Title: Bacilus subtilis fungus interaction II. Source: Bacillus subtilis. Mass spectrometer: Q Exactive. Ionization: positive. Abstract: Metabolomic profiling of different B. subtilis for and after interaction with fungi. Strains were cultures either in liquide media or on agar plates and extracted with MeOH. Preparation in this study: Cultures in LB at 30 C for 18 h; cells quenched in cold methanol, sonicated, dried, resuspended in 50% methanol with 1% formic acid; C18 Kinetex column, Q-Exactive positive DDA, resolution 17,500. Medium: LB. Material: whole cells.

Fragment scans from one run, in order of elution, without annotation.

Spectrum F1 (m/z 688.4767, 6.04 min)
**VS (above 60% of base peak)** 688.477
**M (5-25%)** 628.456 / 576.352 / 516.330 / 404.204 / 308.149 / 290.139 / 262.144 / 244.133 / 234.149 / 216.139
**W (below 5%)** 572.393 / 464.225 / 460.268 / 433.256 / 348.142 / 305.171 / 280.154 / 272.128 / 249.110 / 246.150 / 218.154 / 217.122 / 207.138 / 189.128 / 168.102 / 153.054 / 150.091

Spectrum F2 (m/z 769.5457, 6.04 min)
**VS (above 60% of base peak)** 769.536
**S (25-60%)** 421.257
**M (5-25%)** 605.401 / 477.319 / 430.295 / 389.208 / 352.177 / 334.166 / 317.223 / 288.159
**W (below 5%)** 709.508 / 597.388 / 549.841 / 535.713 / 486.355 / 343.203 / 306.170 / 288.196 / 260.163 / 194.915 / 91.926

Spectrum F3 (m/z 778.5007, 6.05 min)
**VS (above 60% of base peak)** 778.507
**M (5-25%)** 718.482 / 656.832 / 636.481 / 584.368 / 524.358 / 482.315 / 468.298 / 310.164 / 296.120 / 295.117 / 277.107 / 259.096 / 254.102 / 208.097 / 91.931 / 91.926
**W (below 5%)** 197.846

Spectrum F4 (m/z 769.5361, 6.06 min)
**VS (above 60% of base peak)** 769.535
**S (25-60%)** 430.293 / 421.257
**M (5-25%)** 605.400 / 477.318 / 389.208 / 352.176 / 334.164 / 317.222 / 171.065
**W (below 5%)** 715.966 / 668.952 / 486.360 / 422.020 / 407.221 / 402.314 / 371.194 / 361.236 / 344.764 / 343.201 / 315.206 / 185.203 / 105.055 / 91.930 / 78.946

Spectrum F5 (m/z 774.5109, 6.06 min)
**VS (above 60% of base peak)** 774.513
**M (5-25%)** 714.497 / 334.165 / 288.158 / 270.149 / 242.154
**W (below 5%)** 725.881 / 654.476 / 602.365 / 542.345 / 540.721 / 430.219 / 357.860 / 352.175 / 316.154 / 298.143 / 260.165 / 193.956 / 177.024 / 159.080

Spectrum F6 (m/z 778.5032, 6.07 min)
**VS (above 60% of base peak)** 778.500
**M (5-25%)** 718.484 / 636.488 / 296.121 / 295.118 / 277.108 / 259.096 / 208.097 / 91.928
**W (below 5%)** 366.231 / 351.356 / 242.085 / 182.158 / 126.104 / 86.065

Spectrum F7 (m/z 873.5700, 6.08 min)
**VS (above 60% of base peak)** 873.572
**S (25-60%)** 813.557
**M (5-25%)** 691.410 / 600.908 / 550.740 / 462.793 / 405.236 / 368.400 / 349.176 / 321.181 / 312.261 / 308.166 / 303.170 / 91.928
**W (below 5%)** 233.170

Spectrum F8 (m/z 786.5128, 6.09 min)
**VS (above 60% of base peak)** 786.514
**M (5-25%)** 726.493 / 614.371 / 554.346 / 364.176 / 346.166 / 328.154 / 318.170 / 300.159 / 282.149 / 273.149 / 272.165 / 254.154
**W (below 5%)** 670.428 / 666.473 / 442.219 / 310.144 / 301.143 / 264.139 / 256.171 / 255.138 / 245.154 / 227.144 / 226.160 / 216.100 / 199.075 / 171.080 / 145.065

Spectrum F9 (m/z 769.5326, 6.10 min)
**VS (above 60% of base peak)** 769.536
**S (25-60%)** 421.257 / 388.247 / 345.218 / 317.222
**M (5-25%)** 597.381 / 477.320 / 389.206 / 343.204 / 303.207 / 217.169 / 171.066
**W (below 5%)** 709.507 / 430.291 / 250.791 / 239.017 / 200.836 / 124.946 / 89.974

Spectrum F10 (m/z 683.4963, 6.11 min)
**VS (above 60% of base peak)** 519.366
**S (25-60%)** 683.500
**M (5-25%)** 407.240 / 391.282 / 335.219 / 308.149
**W (below 5%)** 430.293

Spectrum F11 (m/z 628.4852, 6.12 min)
**VS (above 60% of base peak)** 322.165 / 225.076
**S (25-60%)** 304.154 / 207.065
**M (5-25%)** 434.290 / 299.149 / 281.139 / 276.159 / 258.148 / 192.066 / 189.056 / 179.070 / 161.060
**W (below 5%)** 588.951 / 568.399 / 456.273 / 411.277 / 361.742 / 262.142 / 243.084 / 235.134 / 229.001 / 216.138 / 203.817 / 197.081 / 153.054 / 133.065 / 91.926

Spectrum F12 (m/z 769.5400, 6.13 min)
**VS (above 60% of base peak)** 769.535 / 345.218
**S (25-60%)** 388.247 / 332.182 / 303.207
**M (5-25%)** 401.283 / 389.207 / 317.220
**W (below 5%)** 678.994 / 545.385 / 421.256 / 388.200 / 317.187 / 273.030 / 126.937

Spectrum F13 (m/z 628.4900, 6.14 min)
**VS (above 60% of base peak)** 322.166 / 225.076
**S (25-60%)** 304.155 / 207.066
**M (5-25%)** 538.944 / 434.289 / 316.080 / 311.327 / 281.138 / 280.153 / 276.158 / 179.071 / 136.166

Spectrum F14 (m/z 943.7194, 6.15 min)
**VS (above 60% of base peak)** 943.727
**M (5-25%)** 831.590 / 719.470 / 551.977 / 536.495 / 511.621 / 465.987 / 91.929
**W (below 5%)** 549.484 / 250.025 / 170.134 / 105.869

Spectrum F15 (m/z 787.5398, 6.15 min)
**VS (above 60% of base peak)** 787.542
**S (25-60%)** 727.523
**M (5-25%)** 705.539 / 361.213 / 305.148 / 277.155 / 193.134
**W (below 5%)** 682.991 / 675.415 / 615.395 / 588.558 / 435.286 / 429.849 / 351.227 / 347.172 / 346.165 / 328.156 / 323.161 / 319.814 / 301.164 / 300.160 / 259.144 / 218.243 / 161.837 / 127.127 / 106.985 / 91.928

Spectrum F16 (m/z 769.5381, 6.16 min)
**VS (above 60% of base peak)** 769.536 / 332.183
**S (25-60%)** 345.218 / 303.207
**M (5-25%)** 436.678 / 421.256 / 389.209 / 317.185 / 225.060 / 194.117 / 171.050 / 91.930

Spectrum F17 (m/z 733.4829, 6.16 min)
**VS (above 60% of base peak)** 733.485
**M (5-25%)** 673.465 / 561.340 / 449.216
**W (below 5%)** 621.359 / 619.861 / 585.402 / 576.213 / 431.204 / 337.092 / 297.096 / 279.845 / 279.086 / 261.076 / 251.092 / 235.096 / 233.081 / 217.086 / 215.071 / 211.251 / 207.102 / 205.086 / 189.091 / 187.076 / 161.097 / 75.007

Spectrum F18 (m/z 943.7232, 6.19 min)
**VS (above 60% of base peak)** 943.723
**M (5-25%)** 831.596 / 719.468
**W (below 5%)** 632.631 / 462.127 / 340.231 / 254.847 / 91.931

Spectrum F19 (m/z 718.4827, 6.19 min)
**VS (above 60% of base peak)** 718.486
**S (25-60%)** 195.003
**M (5-25%)** 658.468 / 182.082
**W (below 5%)** 637.584 / 633.383 / 546.337 / 524.477 / 506.344 / 446.325 / 434.211 / 377.960 / 300.106 / 298.076 / 282.099 / 254.103 / 196.007 / 195.072 / 98.012

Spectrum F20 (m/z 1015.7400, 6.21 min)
**VS (above 60% of base peak)** 1015.739
**M (5-25%)** 903.612 / 789.612 / 518.460 / 307.685 / 96.064 / 91.931 / 91.926

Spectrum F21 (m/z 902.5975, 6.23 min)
**VS (above 60% of base peak)** 902.596
**M (5-25%)** 842.566 / 388.175 / 342.170 / 314.175 / 296.164
**W (below 5%)** 885.359 / 786.519 / 775.543 / 672.500 / 670.425 / 547.132 / 441.919 / 406.186 / 324.159 / 278.153 / 226.951 / 91.930 / 78.944

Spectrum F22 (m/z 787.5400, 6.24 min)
**VS (above 60% of base peak)** 787.546
**M (5-25%)** 727.520 / 305.150
**W (below 5%)** 615.407 / 506.944 / 444.828 / 277.155 / 174.886 / 152.957

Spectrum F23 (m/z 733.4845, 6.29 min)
**VS (above 60% of base peak)** 733.486
**S (25-60%)** 561.337
**M (5-25%)** 673.473 / 478.117 / 464.134 / 276.696 / 199.029 / 110.890 / 91.929
**W (below 5%)** 128.852

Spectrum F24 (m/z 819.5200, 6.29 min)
**VS (above 60% of base peak)** 819.522
**S (25-60%)** 323.113 / 305.102 / 259.097
**M (5-25%)** 759.505 / 647.379 / 287.091 / 277.107 / 249.112 / 241.086 / 231.102 / 213.091
**W (below 5%)** 699.476 / 685.396 / 445.255 / 295.116 / 281.102 / 263.091 / 261.111 / 245.081 / 243.101 / 235.097 / 217.088 / 215.107 / 203.108 / 197.096 / 173.060 / 91.927

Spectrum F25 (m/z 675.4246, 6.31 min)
**VS (above 60% of base peak)** 675.427
**M (5-25%)** 634.352 / 585.536 / 164.819
**W (below 5%)** 276.978 / 180.957 / 112.949

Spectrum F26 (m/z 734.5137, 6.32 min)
**VS (above 60% of base peak)** 734.516
**M (5-25%)** 622.389 / 492.331
**W (below 5%)** 710.010 / 574.065 / 409.184 / 91.929

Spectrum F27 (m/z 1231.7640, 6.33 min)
**VS (above 60% of base peak)** 219.175
**M (5-25%)** 1231.757 / 1198.752 / 1157.688 / 1129.682 / 937.557 / 427.247 / 413.231 / 369.204 / 301.178 / 203.143
**W (below 5%)** 1194.921 / 1156.667 / 1118.632 / 703.419 / 631.396 / 475.392 / 334.369 / 259.170 / 91.928

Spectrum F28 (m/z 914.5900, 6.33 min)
**VS (above 60% of base peak)** 914.598
**S (25-60%)** 326.176 / 293.173
**M (5-25%)** 854.573 / 682.427 / 418.187 / 400.178 / 391.283 / 382.164 / 372.183 / 354.171 / 344.187 / 336.159 / 308.164 / 280.170 / 91.929
**W (below 5%)** 797.976 / 656.813 / 568.601 / 405.767 / 173.060

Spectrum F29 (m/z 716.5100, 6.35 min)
**VS (above 60% of base peak)** 716.509 / 335.219
**S (25-60%)** 391.282
**M (5-25%)** 519.369 / 463.305 / 151.074
**W (below 5%)** 641.283 / 512.810 / 447.880 / 426.205 / 297.147 / 286.167 / 279.157 / 190.822 / 185.177 / 166.097 / 166.023 / 138.066 / 133.990 / 123.042 / 97.049 / 96.122 / 83.011

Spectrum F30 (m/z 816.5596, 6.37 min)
**VS (above 60% of base peak)** 816.561
**S (25-60%)** 293.172
**M (5-25%)** 756.538 / 391.283 / 362.159 / 320.150
**W (below 5%)** 644.410 / 543.789 / 477.322 / 459.882 / 344.147 / 338.162 / 316.153 / 288.161 / 150.867 / 137.058 / 91.929

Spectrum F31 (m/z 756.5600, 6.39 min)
**VS (above 60% of base peak)** 297.096
**S (25-60%)** 353.159 / 279.087
**M (5-25%)** 548.799 / 528.716 / 447.349 / 409.221 / 289.144 / 261.076 / 235.097 / 233.082 / 217.087 / 207.101 / 189.092 / 114.134 / 91.928
**W (below 5%)** 89.913

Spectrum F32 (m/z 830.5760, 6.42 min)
**VS (above 60% of base peak)** 830.576
**M (5-25%)** 770.554 / 658.430 / 334.165 / 306.169 / 288.159 / 270.149 / 260.165 / 242.154
**W (below 5%)** 718.449 / 710.531 / 598.408 / 575.354 / 546.306 / 515.338 / 486.280 / 416.169 / 400.248 / 374.159 / 352.177 / 316.155 / 261.148 / 244.169 / 233.154 / 216.099 / 205.086 / 131.049 / 91.928

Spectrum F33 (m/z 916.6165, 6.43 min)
**VS (above 60% of base peak)** 916.613
**M (5-25%)** 856.592 / 796.577 / 378.191 / 360.182 / 342.172 / 332.187 / 331.396 / 314.175 / 296.164 / 268.170 / 91.929
**W (below 5%)** 410.282 / 193.825 / 114.093

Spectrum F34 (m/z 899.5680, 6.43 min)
**VS (above 60% of base peak)** 899.571
**S (25-60%)** 645.346
**M (5-25%)** 657.346 / 405.138 / 85.029
**W (below 5%)** 681.034 / 577.163 / 393.229 / 81.034

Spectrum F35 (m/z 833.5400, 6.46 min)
**VS (above 60% of base peak)** 833.537 / 295.117
**S (25-60%)** 277.108 / 249.112 / 231.102
**M (5-25%)** 773.523 / 299.062 / 259.096 / 213.091 / 203.106 / 167.055 / 91.928
**W (below 5%)** 281.964 / 241.086 / 185.096

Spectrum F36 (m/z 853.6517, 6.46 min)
**VS (above 60% of base peak)** 352.176
**S (25-60%)** 334.165
**M (5-25%)** 853.647 / 464.293 / 316.155 / 306.170 / 288.160 / 270.149
**W (below 5%)** 647.353 / 242.154 / 116.156

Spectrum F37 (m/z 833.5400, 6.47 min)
**VS (above 60% of base peak)** 833.541
**S (25-60%)** 295.117 / 277.107
**M (5-25%)** 773.520 / 355.072 / 299.062 / 249.113 / 231.101 / 213.091 / 91.928
**W (below 5%)** 774.131 / 582.285 / 356.071 / 344.979 / 327.363 / 259.097 / 239.096 / 185.095 / 167.055 / 91.058

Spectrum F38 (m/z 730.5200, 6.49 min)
**VS (above 60% of base peak)** 730.523
**S (25-60%)** 477.319 / 391.282 / 294.133
**M (5-25%)** 417.298 / 365.195 / 312.144 / 266.137 / 248.129 / 230.117 / 171.066
**W (below 5%)** 670.499 / 618.395 / 589.448 / 558.379 / 321.203 / 312.108 / 305.173 / 279.156 / 276.122 / 220.133 / 205.123 / 202.123 / 184.075 / 164.108 / 150.092 / 91.926

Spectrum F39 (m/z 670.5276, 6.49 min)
**VS (above 60% of base peak)** 253.071 / 181.050
**S (25-60%)** 309.132 / 209.081 / 163.075
**M (5-25%)** 383.210 / 327.144 / 235.061 / 207.065 / 181.087 / 179.071 / 153.055
**W (below 5%)** 297.217 / 271.082 / 263.129 / 225.076 / 161.060 / 91.930

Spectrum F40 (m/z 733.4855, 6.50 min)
**VS (above 60% of base peak)** 733.487
**M (5-25%)** 673.465 / 297.097 / 279.085 / 233.081
**W (below 5%)** 634.612 / 472.817 / 405.932 / 361.230 / 310.994 / 251.091 / 237.078 / 217.087 / 191.070 / 91.927

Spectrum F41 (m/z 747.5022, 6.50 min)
**VS (above 60% of base peak)** 747.503
**S (25-60%)** 251.092 / 205.086
**M (5-25%)** 687.480 / 575.357 / 269.102 / 233.081 / 223.097 / 189.091
**W (below 5%)** 635.377 / 515.335 / 463.230 / 403.209 / 351.106 / 317.172 / 291.084 / 215.071 / 207.101 / 187.075 / 177.091 / 161.097 / 161.060 / 159.081 / 133.101 / 131.086 / 105.070 / 99.044

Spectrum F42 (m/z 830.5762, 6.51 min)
**VS (above 60% of base peak)** 830.577
**M (5-25%)** 770.553 / 710.539 / 658.433 / 486.283 / 352.176 / 334.165 / 316.153 / 288.160 / 270.149 / 242.154
**W (below 5%)** 718.455 / 598.410 / 575.350 / 531.197 / 468.080 / 313.309 / 306.171 / 298.143 / 289.145 / 272.165 / 269.135 / 260.166 / 244.171 / 243.139 / 215.143 / 207.952 / 91.927

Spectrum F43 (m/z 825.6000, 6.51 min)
**VS (above 60% of base peak)** 825.597
**S (25-60%)** 477.319
**M (5-25%)** 486.355 / 417.298 / 389.206 / 361.213 / 352.176 / 334.164 / 317.223 / 171.065 / 91.927
**W (below 5%)** 621.902 / 524.416 / 426.365 / 407.224 / 380.741 / 343.200 / 288.157 / 169.142 / 105.055

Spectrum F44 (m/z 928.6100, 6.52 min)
**VS (above 60% of base peak)** 928.609
**S (25-60%)** 326.175
**M (5-25%)** 868.594 / 390.192 / 372.182 / 354.171 / 344.186 / 308.164 / 298.179 / 280.170 / 91.926
**W (below 5%)** 637.179 / 607.119 / 268.825 / 93.968

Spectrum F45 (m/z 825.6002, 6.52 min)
**VS (above 60% of base peak)** 825.600 / 477.319
**S (25-60%)** 486.358 / 317.222
**M (5-25%)** 417.296 / 391.284 / 389.207 / 361.212 / 352.176 / 334.166
**W (below 5%)** 531.458 / 217.172 / 172.852 / 171.066 / 153.055 / 91.927

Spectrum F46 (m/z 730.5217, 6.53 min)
**VS (above 60% of base peak)** 730.525
**S (25-60%)** 293.172 / 250.144 / 208.133
**M (5-25%)** 349.237 / 207.137
**W (below 5%)** 501.265 / 321.204 / 294.134 / 293.202 / 267.156 / 219.065 / 193.250 / 184.073 / 179.105 / 168.037

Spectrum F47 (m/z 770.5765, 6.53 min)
**VS (above 60% of base peak)** 269.102
**S (25-60%)** 251.091 / 226.952 / 158.964
**M (5-25%)** 362.927 / 233.081 / 205.086 / 187.075 / 90.977
**W (below 5%)** 537.476 / 511.327 / 430.918 / 381.226 / 329.963 / 327.971 / 189.092 / 91.930 / 91.925

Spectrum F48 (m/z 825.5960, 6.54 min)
**VS (above 60% of base peak)** 825.601
**S (25-60%)** 486.357 / 477.319 / 317.222
**M (5-25%)** 661.460 / 389.207 / 371.197 / 297.198 / 171.065
**W (below 5%)** 598.250 / 435.809 / 408.680 / 315.208 / 305.171 / 134.077 / 101.071 / 96.960 / 85.971

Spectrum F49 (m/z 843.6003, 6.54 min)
**VS (above 60% of base peak)** 843.595
**S (25-60%)** 783.583
**M (5-25%)** 323.160 / 193.134 / 91.928
**W (below 5%)** 745.900 / 365.180 / 346.164 / 318.169 / 301.161 / 300.158 / 284.100 / 277.158 / 255.157 / 105.924 / 87.066

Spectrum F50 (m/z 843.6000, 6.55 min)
**VS (above 60% of base peak)** 843.592
**M (5-25%)** 783.571 / 347.169 / 346.167 / 319.173 / 300.159 / 282.148 / 277.155 / 254.154
**W (below 5%)** 723.539 / 499.295 / 498.465 / 364.175 / 328.154 / 318.168 / 301.162 / 287.072 / 273.168 / 272.166 / 268.876 / 255.158 / 222.811 / 217.086 / 193.134 / 98.853 / 91.931 / 91.926

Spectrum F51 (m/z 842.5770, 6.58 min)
**VS (above 60% of base peak)** 842.576
**S (25-60%)** 300.159 / 254.154
**M (5-25%)** 782.559 / 722.537 / 670.429 / 610.405 / 498.282 / 364.176 / 346.166 / 328.154 / 318.169 / 282.148 / 273.148 / 272.164 / 255.139 / 227.145
**W (below 5%)** 730.454 / 587.358 / 558.306 / 386.159 / 310.144 / 256.169 / 226.160 / 217.087 / 216.100 / 199.076 / 171.080
